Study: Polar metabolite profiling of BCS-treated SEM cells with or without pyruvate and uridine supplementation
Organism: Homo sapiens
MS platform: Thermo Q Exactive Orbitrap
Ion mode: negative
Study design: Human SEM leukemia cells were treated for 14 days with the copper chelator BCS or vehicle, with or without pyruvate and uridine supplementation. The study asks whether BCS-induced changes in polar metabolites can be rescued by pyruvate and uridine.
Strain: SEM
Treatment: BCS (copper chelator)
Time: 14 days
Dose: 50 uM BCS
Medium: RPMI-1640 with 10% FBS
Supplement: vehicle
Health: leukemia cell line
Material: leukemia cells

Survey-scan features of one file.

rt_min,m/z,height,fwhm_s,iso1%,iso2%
7.23,318.051,5.8e4,6,-,-
7.23,347.044,5.7e4,9,-,-
7.23,241.020,7.7e5,6,-,-
7.23,138.986,6.9e5,6,-,-
7.23,126.905,6.2e5,13,-,-
7.23,150.002,5.2e5,10,-,-
7.23,197.031,4.7e5,7,-,-
7.23,408.047,2.0e5,50,-,-
7.23,191.010,1.9e5,7,-,-
7.23,334.990,1.5e5,10,-,-
7.23,197.977,1.3e5,24,-,-
7.23,280.069,1.1e5,6,-,-
7.23,129.014,1.1e5,10,-,-
7.23,149.045,1.1e5,10,-,-
7.23,217.016,1.1e5,15,-,-
7.23,293.997,1.1e5,6,-,-
7.23,298.003,1.1e5,7,-,-
7.23,240.012,9.7e4,6,-,-
7.23,305.051,8.5e4,15,-,-
7.23,291.035,7.4e4,12,-,-
7.23,243.024,7.1e4,6,-,-
7.23,492.067,6.6e4,5,-,-
7.23,485.078,6.3e4,9,-,-
7.23,465.100,6.0e4,9,-,-
7.23,372.026,5.9e4,10,-,-
7.25,579.001,1.6e5,11,-,-
7.26,152.996,1.1e6,7,-,-
7.26,115.076,7.2e5,13,-,-
7.26,115.004,4.5e5,12,-,-
7.26,151.026,2.4e5,9,-,-
7.26,274.481,1.6e5,6,-,-
7.26,502.980,1.6e5,9,-,-
7.26,387.821,1.1e5,11,-,-
7.26,402.107,8.4e4,5,-,-
7.26,121.082,7.6e4,10,-,-
7.26,600.983,6.7e4,6,-,-
7.28,94.981,1.0e6,4,-,-
7.28,405.029,4.9e5,7,-,-
7.28,245.039,4.4e5,9,14,-
7.28,187.098,3.4e5,22,-,-
7.28,294.993,3.0e5,15,6,-
7.28,367.006,2.9e5,21,-,-
7.28,507.035,9.9e4,6,-,-
7.28,152.035,8.4e4,19,-,-
7.28,111.020,6.2e4,6,-,-
7.30,136.040,2.2e5,143,-,-
7.30,146.025,1.1e5,51,-,-
7.30,525.045,7.4e4,12,-,-
7.30,228.051,6.1e4,3,-,-
7.30,86.033,6.1e4,6,-,-
7.32,586.993,5.0e5,5,-,-
7.32,363.996,1.7e5,6,-,-
7.32,277.994,5.7e4,6,-,-
7.33,120.070,9.8e5,13,-,-
7.33,265.056,2.3e5,11,-,-
7.33,343.029,1.4e5,7,-,-
7.33,129.024,1.2e5,9,-,-
7.33,201.981,9.4e4,57,-,-
7.33,100.012,7.7e4,10,-,-
7.33,423.039,7.3e4,7,-,-
7.33,207.023,7.1e4,19,-,-
7.33,335.038,6.9e4,27,-,-
7.33,200.986,6.8e4,16,-,-
7.35,275.013,1.1e6,3,16,-
7.35,362.993,1.1e6,3,-,-
7.35,138.002,1.0e6,27,5,-
7.35,121.029,9.4e5,29,-,-
7.35,112.988,5.0e5,10,-,-
7.35,229.986,4.9e5,3,-,-
7.35,396.970,4.1e5,4,-,-
7.35,166.054,4.0e5,48,-,-
7.35,228.012,3.8e5,3,-,-
7.35,350.975,2.9e5,3,-,-
7.35,98.025,1.6e5,62,-,-
7.35,426.070,1.5e5,3,-,-
7.35,135.945,1.3e5,57,-,-
7.35,332.063,1.3e5,4,-,-
7.35,245.015,1.0e5,7,-,-
7.35,72.993,1.0e5,82,-,-
7.35,113.061,7.9e4,48,-,-
7.35,100.986,7.1e4,41,-,-
7.35,608.975,6.5e4,9,-,-
7.35,287.058,5.8e4,16,-,-
7.35,90.028,5.6e4,10,-,-
7.37,351.074,9.3e4,13,-,-
7.37,255.062,6.5e4,14,-,-
7.38,157.123,1.2e6,146,-,-
7.38,143.108,1.1e6,105,-,-
7.38,461.074,7.1e5,18,20,6
7.38,171.139,5.2e5,143,-,-
7.38,215.020,1.9e5,9,-,-
7.38,460.078,1.8e5,18,-,-
7.38,356.999,1.7e5,34,-,-
7.38,164.989,1.6e5,21,-,-
7.38,371.066,1.6e5,49,33,-
7.38,183.000,1.1e5,30,-,-
7.38,469.084,6.9e4,21,-,-
7.38,303.045,6.4e4,7,-,-
7.38,168.984,6.3e4,24,-,-
7.40,138.986,1.3e6,7,-,-
7.40,229.986,8.5e5,3,-,-
7.40,350.976,5.2e5,3,-,-
7.40,151.061,4.0e5,15,-,-
7.40,124.023,3.4e5,53,-,-
7.40,228.013,2.8e5,3,-,-
7.40,426.937,2.7e5,3,-,-
7.40,416.947,2.0e5,3,-,-
7.40,230.010,1.9e5,4,-,-
7.40,110.991,1.9e5,21,-,-
7.40,276.987,1.4e5,7,-,-
7.40,625.951,1.3e5,3,-,-
7.40,149.010,9.7e4,50,-,-
7.40,261.980,8.8e4,4,-,-
7.40,155.071,8.5e4,47,-,-
7.40,221.030,6.8e4,20,-,-
7.40,584.976,6.6e4,6,-,-
7.40,125.024,6.3e4,10,-,-
7.40,477.069,6.1e4,12,-,-
7.42,458.903,1.5e5,33,-,-
7.42,304.036,6.5e4,14,-,-
7.43,75.009,9.7e5,62,-,-
7.43,171.030,7.9e5,32,7,-
7.43,379.978,1.3e5,28,-,-
7.43,453.088,9.7e4,18,-,-
7.43,159.103,6.4e4,17,-,-
7.43,198.060,5.7e4,6,-,-
7.45,123.015,7.8e5,42,-,-
7.45,305.032,2.3e5,13,-,-
7.45,479.085,2.2e5,15,21,-
7.45,476.085,1.8e5,15,-,-
7.45,303.036,1.4e5,24,-,-
7.45,355.052,1.3e5,12,11,-
7.45,531.116,1.0e5,12,-,-
7.45,219.032,8.5e4,9,-,-
7.45,161.046,7.3e4,47,-,-
7.45,387.018,6.0e4,22,-,-
7.45,478.087,5.6e4,10,-,-
7.47,375.074,1.0e5,9,-,-
7.47,487.094,7.8e4,21,-,-
7.47,323.043,5.8e4,15,-,-
7.48,74.991,2.1e5,51,-,-
7.48,92.022,1.3e5,45,-,-
7.48,113.024,1.1e5,54,-,-
7.48,197.979,1.1e5,11,-,-
7.48,163.062,1.0e5,53,-,-
7.48,99.045,8.3e4,41,-,-
7.48,219.015,7.5e4,30,-,-
7.48,135.045,6.9e4,60,-,-
7.48,335.000,6.8e4,6,-,-
7.48,199.134,6.5e4,42,-,-
7.48,443.013,6.4e4,18,-,-
7.48,475.090,6.3e4,12,-,-
7.48,84.009,6.3e4,11,-,-
7.48,334.996,6.2e4,6,-,-
7.50,362.993,6.6e5,3,-,-
7.50,275.013,5.5e5,3,12,-
7.50,274.000,4.4e5,3,-,-
7.50,586.993,4.4e5,5,23,-
7.50,260.992,3.8e5,6,-,-
7.50,350.977,2.8e5,3,-,-
7.50,229.987,2.8e5,3,-,-
7.50,426.937,2.7e5,3,-,-
7.50,625.952,1.9e5,5,-,-
7.50,276.987,1.8e5,6,-,-
7.50,416.947,1.7e5,4,-,-
7.50,321.001,1.4e5,5,-,-
7.50,275.980,1.4e5,5,-,-
7.50,584.976,1.1e5,6,-,-
7.50,228.012,1.1e5,3,-,-
7.50,245.015,5.6e4,5,-,-
7.50,206.031,1.2e6,24,-,-
7.50,87.045,4.2e5,56,-,-
7.50,169.000,1.5e5,41,-,-
7.50,249.150,1.2e5,51,-,-
7.50,197.977,1.2e5,22,-,-
7.50,153.019,1.1e5,40,-,-
7.50,212.076,7.3e4,15,-,-
7.50,191.011,6.6e4,8,-,-
7.50,303.045,6.0e4,6,-,-
7.53,143.108,1.0e6,26,-,-
7.53,112.988,6.0e5,9,-,-
7.53,297.047,4.9e5,53,-,-
7.53,189.091,1.9e5,11,-,-
7.53,151.994,1.1e5,51,-,-
7.53,398.058,9.2e4,17,-,-
7.53,460.900,8.6e4,32,-,-
7.53,127.040,7.2e4,41,-,-
7.53,138.015,5.8e4,23,-,-
7.55,279.233,7.8e5,4,-,-
7.55,406.044,3.4e5,35,-,-
7.55,259.985,2.2e5,3,-,-
7.55,259.977,1.5e5,3,-,-
7.55,396.970,1.5e5,5,-,-
7.55,149.046,1.3e5,20,-,-
7.55,298.047,9.0e4,50,-,-
7.55,118.014,6.7e4,48,-,-
7.57,405.048,1.1e5,29,-,-
7.58,347.026,3.3e5,31,-,-
7.58,168.009,1.9e5,39,-,-
7.58,96.977,1.0e5,51,-,-
